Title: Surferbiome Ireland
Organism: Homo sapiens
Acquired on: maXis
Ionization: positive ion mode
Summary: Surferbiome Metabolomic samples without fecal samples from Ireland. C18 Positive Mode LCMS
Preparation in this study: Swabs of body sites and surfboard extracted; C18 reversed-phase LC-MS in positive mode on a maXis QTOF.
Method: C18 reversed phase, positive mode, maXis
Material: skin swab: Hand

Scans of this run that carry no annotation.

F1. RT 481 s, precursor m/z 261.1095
86.0954/9 | 142.0763/7 |
174.1016/8 | 201.0811/6 |
201.1600/7 | 204.1255/10 |
209.1460/7 | 225.1514/10 |
242.1334/6 | 242.2354/4 |
243.1211/6 | 245.1243/6 |
245.1492/11 | 259.2268/6 |
261.1103/100

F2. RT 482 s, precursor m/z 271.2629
101.0972/16 | 103.0735/14 |
117.0944/22 | 118.0946/18 |
126.0551/19 | 141.1184/19 |
149.0671/13 | 151.1494/29 |
159.1411/20 | 162.0987/14 |
163.1456/16 | 165.1269/16 |
173.1561/12 | 198.9671/19 |
233.2222/13 | 237.1455/13 |
248.0399/20 | 254.1061/15 |
255.1973/17 | 271.2610/100

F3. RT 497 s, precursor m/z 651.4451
108.0876/6 | 125.0727/6 |
134.0955/6 | 139.0762/8 |
161.0955/5 | 205.1126/5 |
211.0985/6 | 212.0654/5 |
274.2271/5 | 277.1779/7 |
279.2036/7 | 281.1401/9 |
291.2003/5 | 311.2912/12 |
337.1046/100 | 337.1549/10 |
338.1082/30 | 339.1110/7 |
340.2082/6 | 347.2508/5 |
373.2608/8 | 393.2321/6 |
395.2063/10 | 407.3398/7 |
416.9522/6 | 423.1161/5 |
443.3342/7 | 463.3471/8 |
491.3386/7 | 505.3523/6 |
573.4341/7 | 643.4157/5 |
648.4705/9 | 648.9271/5 |
649.4458/29 | 651.4401/71

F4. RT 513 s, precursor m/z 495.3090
89.0625/8 | 93.0743/7 |
96.0881/7 | 97.0657/8 |
99.0787/7 | 107.0855/7 |
110.1098/8 | 123.0822/7 |
127.0737/8 | 139.0711/8 |
149.0586/8 | 150.0735/7 |
150.1369/7 | 159.1386/7 |
163.1126/8 | 175.1287/9 |
191.1414/7 | 195.0963/11 |
209.1551/11 | 211.1574/7 |
221.1428/7 | 225.1436/8 |
229.1991/8 | 233.1841/7 |
254.1600/8 | 308.9635/7 |
311.2914/8 | 339.2336/7 |
355.3017/7 | 395.3061/7 |
395.4681/7 | 399.2950/7 |
439.3086/7 | 492.3756/9 |
493.3755/13 | 495.3065/100

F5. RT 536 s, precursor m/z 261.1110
101.0594/9 | 129.9527/9 |
139.0694/8 | 173.1460/12 |
184.8947/7 | 191.9919/8 |
200.1187/9 | 200.2425/10 |
204.0706/10 | 207.0989/7 |
219.0142/8 | 219.9860/8 |
238.0161/13 | 243.1217/3 |
256.9696/8 | 261.1135/100

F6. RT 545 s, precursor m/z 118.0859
118.0515/22 | 118.0873/100 |
118.1195/23

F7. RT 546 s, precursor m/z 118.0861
99.8698/9 | 118.0868/100

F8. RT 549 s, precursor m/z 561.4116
97.1019/7 | 114.0914/5 |
183.1331/7 | 187.0952/5 |
193.1137/6 | 207.1696/5 |
209.0766/5 | 223.1748/6 |
223.2016/7 | 225.1092/6 |
227.2034/5 | 227.2467/6 |
243.1702/7 | 247.1135/7 |
256.2393/5 | 261.1116/7 |
261.1469/7 | 265.1421/6 |
278.1942/6 | 301.1754/5 |
309.2075/5 | 310.2815/6 |
321.2416/6 | 325.2730/6 |
409.7577/5 | 427.1686/5 |
437.7093/8 | 439.1327/5 |
459.3803/5 | 523.4250/5 |
523.5160/5 | 544.4982/5 |
558.4130/8 | 559.3770/9 |
559.5146/23 | 561.4105/100

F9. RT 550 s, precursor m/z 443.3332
81.0690/9 | 86.1045/11 |
95.0890/7 | 103.0611/9 |
110.1054/9 | 130.1561/7 |
132.0997/8 | 144.0614/7 |
150.0513/6 | 153.0957/8 |
168.0746/9 | 173.1295/8 |
177.0380/7 | 177.9543/8 |
189.1674/10 | 223.1600/6 |
227.2197/7 | 233.1063/6 |
242.7489/6 | 259.0323/6 |
261.2208/6 | 261.8252/7 |
281.2994/7 | 309.2249/6 |
316.1140/8 | 355.2147/6 |
361.1889/6 | 375.1557/6 |
400.2330/6 | 405.8919/8 |
424.3304/6 | 425.3083/14 |
427.3741/9 | 428.3445/6 |
441.3190/12 | 443.3353/100

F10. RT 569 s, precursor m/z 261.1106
97.0728/1 | 101.0154/14 |
140.1144/7 | 151.1153/12 |
160.0830/7 | 161.1310/11 |
180.2080/5 | 184.1061/10 |
197.1098/10 | 203.8078/8 |
207.1359/9 | 225.1507/13 |
226.1520/10 | 227.1575/5 |
239.0135/10 | 257.2721/11 |
261.1140/100

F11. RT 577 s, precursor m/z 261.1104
90.9880/17 | 109.1003/14 |
123.0776/19 | 124.0963/9 |
153.8567/2 | 154.0861/11 |
158.9578/10 | 161.0952/16 |
173.1479/13 | 178.0977/13 |
183.0929/10 | 184.0976/25 |
188.1136/6 | 209.1503/14 |
216.1429/19 | 220.1297/11 |
225.1077/14 | 226.0409/4 |
229.0694/12 | 232.0666/11 |
233.1034/12 | 244.1167/15 |
251.0099/7 | 258.8394/7 |
261.1102/100

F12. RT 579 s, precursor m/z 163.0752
97.0746/100 | 105.0354/82 |
106.0389/75 | 133.8240/71 |
148.0784/67

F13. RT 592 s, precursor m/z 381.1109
101.0613/44 | 107.9637/61 |
167.0458/56 | 176.0673/100 |
179.0916/56 | 183.1068/34 |
203.0593/58 | 207.1330/55 |
226.9508/94 | 229.0037/37 |
231.1233/35 | 242.9292/50 |
243.9372/45 | 251.1332/35 |
293.1376/56 | 295.1593/43 |
298.9210/39 | 304.1573/46 |
311.0076/35 | 313.3466/18 |
316.0407/30 | 321.0929/33 |
321.1962/55 | 323.1800/43 |
335.2767/40 | 338.1107/52 |
338.1692/43 | 346.2664/37 |
363.2697/47 | 363.3200/46 |
365.2929/41 | 379.1473/48 |
379.2004/52 | 379.2229/28 |
379.2519/42 | 381.1133/65

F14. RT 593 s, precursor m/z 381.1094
87.0460/100 | 90.9785/80 |
107.9634/80 | 165.1906/61 |
172.1320/66 | 175.9554/97 |
176.0662/59 | 195.1218/69 |
211.0445/73 | 219.0134/53 |
220.1681/64 | 253.1307/66 |
255.1144/86 | 260.2902/22 |
267.1562/45 | 278.0320/64 |
286.2589/67 | 298.0172/53 |
321.1956/64 | 338.1539/100 |
339.2112/95 | 339.2551/77 |
347.4133/31 | 350.6516/30 |
363.1715/50 | 363.3079/64 |
365.0795/36 | 371.4421/16 |
379.1708/91 | 379.2134/52

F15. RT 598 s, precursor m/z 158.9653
78.9498/32 | 87.0906/35 |
90.9768/38 | 92.9498/18 |
95.9849/35 | 96.9768/27 |
97.9699/100 | 99.9791/29 |
101.9645/31 | 105.9572/24 |
112.9649/21 | 113.9601/35 |
115.9636/30 | 117.9564/46 |
118.9429/33 | 120.1601/39 |
128.9483/34 | 130.9651/9 |
131.9738/32 | 133.9759/27 |
135.9666/27 | 136.9511/43 |
140.9676/27 | 141.9611/100 |
141.9888/39 | 142.9735/25 |
155.9674/42 | 156.1263/12 |
157.0168/43

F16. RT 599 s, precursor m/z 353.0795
90.9748/14 | 152.1015/17 |
158.9280/13 | 188.9026/13 |
208.8902/17 | 213.1116/14 |
214.9146/8 | 230.1402/40 |
237.1117/10 | 250.1669/21 |
250.9409/20 | 265.1006/13 |
269.8371/15 | 296.1708/16 |
303.1179/8 | 303.1837/16 |
309.0612/18 | 310.1875/18 |
313.1986/14 | 314.0928/5 |
328.8866/22 | 330.2506/11 |
331.2220/19 | 336.2379/15 |
337.2192/12 | 341.8232/11 |
342.8714/21 | 348.0698/14 |
349.2241/13 | 350.4250/11 |
351.2148/18 | 353.0818/100

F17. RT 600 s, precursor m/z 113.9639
85.9884/19 | 90.0029/35 |
91.0052/17 | 99.0055/12 |
108.9593/37 | 113.9641/100
